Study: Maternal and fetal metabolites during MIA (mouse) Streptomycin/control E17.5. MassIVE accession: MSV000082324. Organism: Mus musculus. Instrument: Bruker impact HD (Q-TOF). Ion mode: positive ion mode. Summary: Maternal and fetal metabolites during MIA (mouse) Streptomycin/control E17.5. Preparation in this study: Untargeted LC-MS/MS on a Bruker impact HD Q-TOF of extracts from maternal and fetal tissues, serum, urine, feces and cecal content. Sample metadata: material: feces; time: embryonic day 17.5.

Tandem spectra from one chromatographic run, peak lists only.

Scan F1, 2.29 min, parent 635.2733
117.056(83)
129.140(240)
155.114(129)
191.066(225)
192.069(73)
214.089(73)
241.149(66)
248.127(186)
251.169(81)
273.053(69)
319.202(193)
327.067(66)
393.287(1000)
394.294(120)
455.074(78)
493.180(76)
516.563(74)
555.327(91)
588.256(68)
591.094(64)
632.305(73)
635.272(799)

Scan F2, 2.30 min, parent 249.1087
115.048(29)
118.089(66)
120.052(19)
129.101(20)
129.144(25)
130.063(20)
146.059(38)
149.096(23)
155.117(42)
166.089(19)
167.109(20)
172.984(27)
179.062(24)
188.069(42)
220.087(22)
223.780(22)
225.090(39)
230.064(25)
230.204(24)
233.749(23)
235.195(21)
249.109(1000)

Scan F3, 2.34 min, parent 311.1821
115.053(74)
130.086(114)
133.033(78)
135.092(62)
158.097(78)
162.104(71)
190.822(67)
193.083(69)
200.005(71)
205.094(88)
222.028(64)
241.003(67)
273.071(83)
273.154(69)
291.164(104)
295.128(67)
301.096(140)
301.156(78)
308.330(62)
309.130(214)
309.180(188)
311.180(1000)

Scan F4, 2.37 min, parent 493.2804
117.039(21)
120.056(66)
129.104(23)
155.119(47)
214.192(22)
218.075(22)
229.199(35)
251.069(46)
260.186(23)
265.086(171)
267.091(30)
345.107(22)
364.118(24)
451.236(28)
464.249(54)
466.276(26)
473.110(25)
476.251(36)
490.231(23)
490.286(27)
491.251(85)
493.279(1000)

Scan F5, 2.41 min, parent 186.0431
91.056(110)
98.937(70)
107.045(73)
118.067(60)
121.065(670)
122.073(113)
126.092(157)
132.078(63)
139.043(83)
142.037(103)
146.035(60)
149.060(1000)
150.062(283)
159.974(67)
161.971(67)
167.068(47)
169.018(160)
173.084(60)
174.089(87)
181.950(87)
186.047(287)

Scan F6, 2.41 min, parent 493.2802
84.080(88)
119.047(68)
120.077(65)
161.059(79)
183.110(71)
211.041(70)
215.070(68)
229.203(68)
251.068(108)
265.086(147)
266.083(68)
280.820(66)
286.170(70)
318.141(63)
325.075(76)
327.085(108)
363.146(63)
448.720(63)
478.261(74)
491.170(93)
491.289(68)
493.279(1000)

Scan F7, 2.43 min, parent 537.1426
191.059(80)
205.016(301)
206.121(78)
222.111(175)
223.031(396)
224.032(77)
241.039(1000)
242.043(161)
247.118(93)
350.127(100)
351.094(93)
359.156(113)
371.079(407)
372.074(89)
389.091(575)
390.096(95)
452.105(84)
458.264(398)
459.266(243)
493.208(80)
535.214(120)
535.246(80)

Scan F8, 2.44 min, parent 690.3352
168.108(70)
182.059(61)
182.081(66)
200.091(176)
212.073(59)
213.122(1000)
214.121(67)
231.090(60)
266.095(72)
311.115(60)
326.203(90)
329.119(86)
347.128(97)
348.151(56)
349.137(56)
636.314(59)
654.312(120)
672.331(150)
677.792(59)
687.327(89)
688.292(108)
690.338(582)

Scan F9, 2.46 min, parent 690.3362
200.094(77)
212.077(99)
213.124(1000)
214.127(181)
248.100(135)
283.111(67)
301.125(81)
329.113(98)
330.118(61)
347.127(63)
348.135(94)
365.152(78)
424.178(99)
442.205(94)
460.208(89)
478.216(73)
654.313(77)
672.317(159)
673.320(65)
687.275(63)
688.306(68)
690.336(557)

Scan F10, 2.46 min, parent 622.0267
184.072(51)
206.116(54)
219.060(64)
239.048(44)
250.911(46)
287.945(61)
313.072(112)
343.084(68)
390.227(47)
393.981(48)
395.965(60)
402.139(54)
455.984(56)
475.989(84)
539.969(54)
540.006(74)
558.021(64)
603.211(55)
619.170(69)
619.325(72)
620.291(86)
622.030(1000)

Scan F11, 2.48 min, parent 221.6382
79.052(67)
107.047(1000)
110.099(56)
119.048(64)
121.064(208)
161.002(86)
175.107(50)
181.044(94)
182.973(64)
189.074(67)
203.128(72)
206.116(281)
207.116(167)
220.104(53)

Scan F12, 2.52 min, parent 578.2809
147.088(40)
182.078(72)
235.098(51)
239.105(50)
239.138(43)
294.142(90)
299.112(139)
306.186(46)
334.182(54)
345.163(45)
380.181(55)
399.113(44)
421.196(53)
437.191(54)
448.176(44)
481.227(82)
482.232(49)
491.256(59)
534.248(62)
576.201(65)
576.253(67)
578.282(1000)

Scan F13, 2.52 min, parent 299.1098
87.044(36)
120.079(35)
127.086(24)
140.104(25)
157.072(34)
161.138(30)
167.071(25)
197.108(25)
222.055(25)
225.106(39)
234.035(26)
246.104(25)
248.061(25)
255.116(26)
256.029(25)
277.142(46)
293.173(37)
296.068(29)
297.104(55)
297.132(41)
297.166(29)
299.109(1000)

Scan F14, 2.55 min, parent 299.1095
128.025(103)
135.102(139)
151.078(106)
177.072(139)
181.041(88)
193.175(106)
195.094(88)
200.057(88)
213.974(127)
225.047(94)
228.117(148)
248.086(103)
255.128(94)
258.797(121)
269.021(100)
276.134(91)
284.147(91)
297.138(136)
297.158(139)
297.198(151)
297.235(94)
299.110(1000)

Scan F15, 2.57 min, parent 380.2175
81.037(128)
127.114(176)
166.082(132)
173.064(132)
184.133(152)
187.142(768)
207.100(208)
215.139(1000)
216.138(196)
251.154(136)
256.057(132)
258.097(148)
267.059(136)
279.174(236)
287.159(184)
305.093(144)
319.108(132)
320.082(148)
363.157(172)
378.061(132)
378.153(144)
378.191(284)

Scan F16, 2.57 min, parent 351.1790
176.073(171)
210.093(206)
223.042(151)
248.033(175)
248.136(1000)
249.140(226)
253.078(143)
253.127(139)
266.155(345)
286.157(147)
290.220(163)
315.000(187)
322.075(139)
325.169(147)
333.162(187)
345.207(143)
348.186(234)
349.102(151)
349.131(230)
349.154(218)
349.182(274)
351.176(290)

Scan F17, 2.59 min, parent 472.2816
120.082(112)
122.058(100)
182.096(93)
195.082(139)
203.023(114)
206.091(164)
206.116(180)
248.082(132)
255.101(93)
264.142(137)
273.126(96)
284.066(96)
290.094(134)
338.120(112)
360.166(182)
367.201(109)
397.181(105)
446.185(121)
453.142(100)
470.215(116)
470.256(153)
472.280(1000)

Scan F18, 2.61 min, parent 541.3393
100.075(91)
136.075(61)
171.119(57)
171.148(116)
187.103(74)
198.095(57)
206.118(325)
207.127(62)
277.195(140)
294.134(70)
368.980(59)
404.491(61)
451.497(97)
458.265(334)
459.270(250)
498.490(107)
507.490(112)
507.999(70)
516.510(62)
539.226(81)
539.276(104)
541.339(1000)

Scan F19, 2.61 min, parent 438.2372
86.098(61)
130.068(82)
147.042(631)
148.044(79)
167.070(253)
204.102(381)
206.118(258)
210.083(67)
228.048(85)
277.190(75)
285.080(74)
292.200(394)
293.201(122)
311.126(72)
330.117(90)
335.008(79)
358.678(69)
378.154(93)
436.202(130)
436.242(96)
436.509(67)
438.241(1000)

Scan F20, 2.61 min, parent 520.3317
86.097(291)
130.094(214)
133.087(359)
137.056(223)
157.132(306)
165.049(204)
177.056(252)
263.139(214)
271.059(228)
273.065(238)
305.163(214)
458.846(252)
460.154(238)
503.311(752)
503.681(267)
506.309(233)
512.222(233)
517.248(233)
517.300(262)
518.177(403)
518.277(286)
520.334(1000)

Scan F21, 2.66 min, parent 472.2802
149.059(120)
177.050(57)
191.079(142)
192.083(59)
205.131(79)
206.118(484)
207.121(79)
236.130(81)
250.147(52)
276.205(119)
277.192(51)
294.217(63)
307.122(91)
307.201(54)
308.132(70)
313.129(54)
325.138(90)
326.149(62)
470.181(60)
470.252(59)
470.279(109)
472.281(1000)

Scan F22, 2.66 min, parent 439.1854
116.071(116)
119.048(168)
120.082(119)
137.059(111)
147.045(814)
201.056(359)
202.059(95)
203.116(137)
204.100(552)
206.119(144)
250.059(99)
256.063(107)
263.070(122)
275.169(143)
291.066(135)
292.203(694)
293.204(143)
294.208(99)
323.095(188)
422.167(230)
437.172(117)
439.182(1000)

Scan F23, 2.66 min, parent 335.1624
99.009(107)
124.040(131)
128.070(295)
136.062(96)
137.063(126)
147.076(113)
149.070(265)
155.050(94)
166.092(123)
173.062(107)
187.093(96)
203.118(94)
205.100(1000)
206.111(185)
207.099(121)
222.079(102)
232.109(110)
317.121(113)
317.154(281)
318.096(142)
322.077(94)
333.209(96)

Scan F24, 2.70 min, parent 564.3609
120.086(262)
121.065(228)
130.079(208)
133.085(272)
140.065(252)
147.075(287)
167.072(267)
190.158(218)
227.109(223)
271.057(282)
293.144(257)
337.105(243)
361.067(213)
372.158(248)
547.334(292)
554.699(238)
561.213(406)
561.269(243)
562.273(371)
562.305(371)
562.652(282)
564.364(1000)

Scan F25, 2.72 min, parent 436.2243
86.097(104)
146.037(106)
147.113(100)
175.099(91)
184.087(91)
209.091(106)
218.045(124)
225.123(108)
249.113(144)
250.085(100)
263.068(100)
265.086(130)
290.083(128)
291.065(156)
292.202(136)
346.661(120)
348.119(356)
371.120(94)
412.159(104)
418.149(96)
419.208(201)
436.226(1000)

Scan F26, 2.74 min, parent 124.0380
80.055(102)
96.067(124)
113.967(288)
124.040(1000)

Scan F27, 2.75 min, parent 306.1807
84.048(140)
86.097(276)
89.060(187)
101.101(154)
120.080(327)
129.102(304)
136.046(220)
149.131(262)
157.081(150)
169.065(168)
171.072(140)
190.043(150)
195.048(178)
204.069(215)
211.082(140)
237.048(150)
262.095(140)
287.137(178)
289.119(285)
291.265(150)
304.172(145)
306.183(1000)

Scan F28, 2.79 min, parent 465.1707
120.077(132)
149.059(137)
177.055(98)
181.087(115)
182.055(100)
182.082(100)
183.066(86)
202.127(103)
220.126(132)
237.107(96)
237.159(270)
322.216(86)
347.043(88)
353.100(108)
385.214(1000)
386.217(260)
415.198(98)
428.180(93)
447.194(127)
462.223(96)
463.269(108)
465.175(145)

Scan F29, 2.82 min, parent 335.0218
181.065(47)
255.065(1000)
256.066(86)
335.023(713)

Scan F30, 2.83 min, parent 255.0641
128.000(67)
130.065(88)
133.100(81)
136.076(95)
137.021(74)
157.074(77)
179.040(70)
179.148(120)
190.963(88)
199.076(99)
208.066(109)
218.045(106)
219.147(88)
220.055(81)
227.064(70)
228.071(67)
234.082(92)
235.187(85)
240.103(70)
242.070(88)
253.151(106)
255.063(1000)

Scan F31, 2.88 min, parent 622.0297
146.062(62)
255.080(56)
290.928(88)
351.964(53)
421.056(55)
475.061(61)
482.088(67)
499.078(64)
511.069(51)
512.089(53)
529.080(63)
540.001(60)
547.086(68)
565.102(114)
583.127(143)
601.130(56)
602.139(79)
618.716(56)
619.163(89)
620.266(60)
620.308(77)
622.028(1000)

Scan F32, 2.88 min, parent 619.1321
173.055(328)
177.052(373)
244.125(463)
310.103(282)
343.083(316)
378.108(277)
393.962(305)
409.045(288)
475.073(271)
481.076(299)
511.092(367)
535.092(288)
540.000(277)
547.082(277)
583.106(1000)
594.708(260)
601.115(836)
601.651(249)
602.114(396)
616.249(249)
616.300(384)
617.395(333)

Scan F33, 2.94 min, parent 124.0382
80.051(345)
84.960(142)
113.961(168)
124.040(1000)

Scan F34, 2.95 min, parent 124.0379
81.938(135)
99.005(177)
99.951(149)
124.037(1000)

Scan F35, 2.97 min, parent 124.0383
121.034(246)
124.038(1000)

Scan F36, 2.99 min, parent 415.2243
130.066(69)
137.060(331)
184.111(54)
199.057(58)
207.069(54)
209.130(57)
220.135(227)
236.027(55)
237.158(313)
250.142(201)
267.169(245)
268.173(63)
298.068(68)
323.088(55)
354.804(60)
377.281(83)
395.000(61)
398.196(58)
406.720(71)
413.191(61)
413.251(179)
415.223(1000)

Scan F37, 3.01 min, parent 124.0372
83.060(141)
84.958(187)
99.952(116)
124.038(1000)

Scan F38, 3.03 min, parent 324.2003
86.097(92)
111.043(49)
113.058(1000)
114.059(49)
130.031(53)
136.012(51)
151.073(57)
161.069(61)
165.101(49)
177.090(77)
181.121(51)
223.069(59)
232.065(72)
251.106(59)
272.185(53)
293.125(53)
307.172(248)
308.172(79)
314.142(53)
322.112(54)
322.201(51)
324.199(122)

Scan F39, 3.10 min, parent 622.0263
111.050(28)
149.059(38)
200.133(33)
208.062(29)
223.084(29)
245.936(60)
246.919(33)
269.931(40)
329.955(30)
351.956(45)
390.360(29)
471.064(32)
472.725(36)
477.991(29)
540.001(80)
548.689(31)
562.703(39)
589.044(36)
619.209(29)
619.767(42)
620.235(32)
622.032(1000)

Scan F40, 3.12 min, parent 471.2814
86.097(1000)
133.064(163)
137.040(176)
213.123(339)
225.117(661)
229.150(146)
243.127(222)
248.123(209)
275.043(172)
288.163(180)
293.195(142)
298.182(205)
328.226(331)
356.210(686)
357.218(146)
367.122(155)
417.267(151)
451.142(151)
468.210(188)
468.288(201)
469.181(172)
469.325(188)

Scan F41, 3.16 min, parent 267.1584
113.965(102)
115.053(116)
147.079(111)
155.047(102)
158.042(157)
161.093(102)
161.134(97)
173.094(157)
187.087(162)
187.140(107)
193.100(120)
194.090(107)
196.055(120)
203.027(97)
203.143(153)
225.050(139)
230.088(107)
233.155(116)
236.012(116)
252.148(144)
255.796(181)
267.159(1000)

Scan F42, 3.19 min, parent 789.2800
127.038(1000)
128.038(59)
132.085(71)
161.096(120)
165.092(140)
179.104(77)
201.122(51)
207.089(69)
225.114(71)
271.059(132)
288.138(111)
351.020(75)
357.160(193)
387.203(109)
433.133(610)
434.133(230)
573.282(54)
785.383(89)
785.417(78)
786.164(68)
786.411(159)
789.278(214)

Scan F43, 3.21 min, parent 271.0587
107.049(79)
137.098(81)
138.011(67)
145.033(96)
149.062(81)
149.099(79)
153.022(79)
159.077(96)
169.063(67)
197.061(67)
200.041(73)
201.071(90)
217.075(70)
225.094(104)
238.158(79)
240.121(76)
241.799(118)
253.152(84)
254.025(90)
258.049(70)
261.094(93)
271.059(1000)

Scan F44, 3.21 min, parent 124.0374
106.029(133)
115.950(165)
124.040(1000)

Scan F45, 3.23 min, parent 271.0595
129.002(75)
138.055(69)
139.076(69)
149.024(64)
151.007(88)
165.019(61)
181.051(64)
193.080(61)
205.100(115)
205.119(93)
205.157(80)
209.081(67)
213.081(67)
219.066(75)
231.078(61)
236.014(72)
241.061(75)
242.083(67)
245.143(61)
252.178(61)
269.179(115)
271.063(1000)

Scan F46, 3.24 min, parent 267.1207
115.055(130)
121.098(134)
124.964(59)
137.982(83)
157.083(126)
159.119(87)
192.067(63)
199.111(119)
210.055(87)
220.123(107)
221.085(91)
224.004(67)
227.108(79)
231.155(67)
237.946(91)
244.807(119)
245.108(79)
247.154(91)
248.130(75)
251.203(87)
265.174(138)
267.117(1000)

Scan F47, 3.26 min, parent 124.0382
78.039(306)
80.049(292)
108.078(174)
113.969(181)
124.038(1000)

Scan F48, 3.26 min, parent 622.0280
166.088(70)
217.091(69)
260.089(59)
270.927(42)
271.064(76)
303.045(56)
334.124(74)
365.191(42)
377.161(53)
393.966(76)
401.201(46)
413.976(53)
455.983(57)
456.996(46)
496.227(42)
521.715(45)
577.211(42)
612.560(56)
619.239(107)
619.305(80)
620.333(53)
622.029(1000)

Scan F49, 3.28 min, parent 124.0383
80.050(241)
109.018(196)
117.924(158)
124.037(1000)

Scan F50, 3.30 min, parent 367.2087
119.051(83)
126.093(89)
127.115(103)
187.125(120)
191.072(123)
216.068(86)
230.997(86)
231.148(103)
237.128(94)
245.120(83)
264.111(111)
285.070(143)
313.174(91)
329.212(146)
339.214(106)
341.127(97)
345.131(100)
351.212(189)
365.172(123)
365.196(166)
365.678(89)
367.210(1000)

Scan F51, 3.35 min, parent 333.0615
105.034(83)
109.078(46)
131.053(70)
149.061(109)
177.055(56)
180.101(53)
183.113(49)
199.071(49)
199.826(54)
207.103(60)
210.122(58)
214.048(58)
233.157(47)
234.093(54)
239.068(54)
243.067(54)
257.104(47)
277.221(56)
323.189(58)
331.180(176)
331.237(84)
333.064(1000)

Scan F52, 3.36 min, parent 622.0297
86.099(51)
90.067(58)
161.093(73)
201.050(52)
212.915(90)
251.080(57)
311.083(141)
332.082(77)
333.071(57)
341.145(55)
352.130(60)
388.044(51)
393.963(54)
477.986(54)
503.261(58)
541.236(77)
593.902(54)
599.168(67)
619.255(76)
619.294(51)
620.274(77)
622.030(1000)

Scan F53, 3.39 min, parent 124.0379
84.964(170)
113.960(139)
122.009(67)
124.037(1000)

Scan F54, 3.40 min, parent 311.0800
95.966(93)
112.123(81)
120.083(69)
135.119(81)
156.010(278)
156.078(190)
173.134(88)
183.113(67)
197.046(76)
203.073(74)
211.126(67)
239.112(76)
242.040(67)
247.210(81)
283.218(69)
287.174(69)
291.194(81)
292.207(79)
301.100(69)
301.150(90)
309.127(336)
311.077(1000)

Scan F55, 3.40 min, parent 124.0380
103.041(204)
113.948(124)
113.964(119)
114.023(114)
124.039(1000)

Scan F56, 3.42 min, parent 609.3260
127.084(164)
156.082(198)
160.077(160)
219.108(157)
227.150(172)
244.079(175)
343.168(224)
344.175(354)
359.161(425)
361.168(157)
372.981(164)
456.290(153)
466.222(709)
467.240(310)
468.242(205)
469.260(205)
541.333(157)
591.319(410)
592.332(302)
604.342(362)
604.997(228)
609.325(1000)

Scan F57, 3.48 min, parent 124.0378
80.048(71)
96.048(76)
113.963(219)
122.014(129)
124.038(1000)

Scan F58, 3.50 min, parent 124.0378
84.961(230)
124.039(1000)

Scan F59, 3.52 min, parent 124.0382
80.048(83)
84.958(72)
124.038(1000)

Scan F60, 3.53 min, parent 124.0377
84.961(102)
91.028(116)
124.039(1000)

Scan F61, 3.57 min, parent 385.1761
121.066(28)
137.059(49)
149.058(34)
159.038(30)
184.079(35)
189.071(27)
195.065(55)
203.078(44)
255.118(54)
255.796(33)
282.145(42)
289.080(30)
311.090(43)
323.085(37)
329.137(28)
342.051(36)
345.041(35)
350.852(31)
371.110(87)
382.191(34)
383.270(97)
385.175(1000)

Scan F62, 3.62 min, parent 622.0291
137.063(67)
181.083(68)
182.981(46)
205.044(90)
209.086(42)
243.945(58)
244.924(41)
290.929(76)
311.085(38)
347.102(45)
371.979(40)
384.164(41)
387.449(45)
405.182(47)
445.129(41)
471.203(48)
501.576(40)
510.311(42)
522.260(40)
540.007(88)
572.792(45)
622.031(1000)

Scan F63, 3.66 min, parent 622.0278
112.089(44)
137.058(74)
181.084(73)
184.111(45)
234.115(38)
245.936(40)
276.138(40)
287.948(59)
296.087(59)
311.124(39)
382.087(40)
393.968(51)
437.261(46)
440.103(38)
455.988(42)
458.442(46)
475.988(45)
554.247(46)
558.007(49)
577.248(39)
619.383(40)
622.029(1000)
